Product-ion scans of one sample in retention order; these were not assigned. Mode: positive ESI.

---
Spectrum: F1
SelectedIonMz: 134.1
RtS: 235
Mz: [57.9,74.9,92.9,77.0,74.9]
abundance: [100,63,56,38,38]

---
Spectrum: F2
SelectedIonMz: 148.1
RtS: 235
Mz: [120.0]
abundance: [100]

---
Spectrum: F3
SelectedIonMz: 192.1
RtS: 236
Mz: [72.9,100.9,77.0,146.0,133.8]
abundance: [100,47,27,19,18]

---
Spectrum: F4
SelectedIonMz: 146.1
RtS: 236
Mz: [55.9,72.9,56.9,65.0,59.9,55.0,100.9,146.0]
abundance: [100,85,33,31,30,29,26,21]

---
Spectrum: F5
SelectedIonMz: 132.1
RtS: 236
Mz: [132.0,71.9,55.9,72.9,132.0,86.1,73.9,89.9,72.9,104.0,90.9,90.9,113.9,57.0]
abundance: [100,100,98,85,85,85,75,50,45,44,25,25,19,7]

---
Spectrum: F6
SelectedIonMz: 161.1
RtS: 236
Mz: [74.9,72.9,98.9,57.9,79.0,73.9,84.9]
abundance: [100,93,48,46,43,21,11]

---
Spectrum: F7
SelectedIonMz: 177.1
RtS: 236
Mz: [72.9,55.9,71.9,89.9,117.9,65.0,77.0,116.9]
abundance: [100,72,26,22,16,8,7,5]

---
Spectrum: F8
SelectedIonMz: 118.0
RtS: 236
Mz: [58.0,72.9,55.9,59.9,76.9,91.0,71.9,118.0,72.0,118.0,59.0,59.9,57.9]
abundance: [100,62,29,20,18,18,16,13,11,9,8,6,4]

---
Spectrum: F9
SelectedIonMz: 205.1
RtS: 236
Mz: [65.0,91.0,115.0,77.0,72.9,118.0,55.9,97.9,163.9,70.9,102.0]
abundance: [100,70,63,51,50,48,44,43,37,25,15]

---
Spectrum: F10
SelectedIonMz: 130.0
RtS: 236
Mz: [56.0,55.9,84.0]
abundance: [100,27,16]

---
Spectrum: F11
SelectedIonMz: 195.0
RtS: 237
Mz: [195.1,149.0,195.0]
abundance: [100,39,33]

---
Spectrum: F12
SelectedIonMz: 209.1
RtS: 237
Mz: [149.8,132.8,89.0,167.8,59.0,190.8,87.9,177.8,72.9,208.9,71.9,160.8]
abundance: [100,92,30,21,17,15,11,11,9,8,7,7]

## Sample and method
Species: Homo sapiens
MS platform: ABI Sciex 5600 TripleTOF
Time: 4 weeks on diet
Method: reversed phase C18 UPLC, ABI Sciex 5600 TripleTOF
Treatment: standardized isocaloric diet
Material: serum
Sample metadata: diluted factor: 2.5; chromatography: Reversed phase; ACQUITY UPLC BEH C18 (100 x 2.1mm,1.7um)
Data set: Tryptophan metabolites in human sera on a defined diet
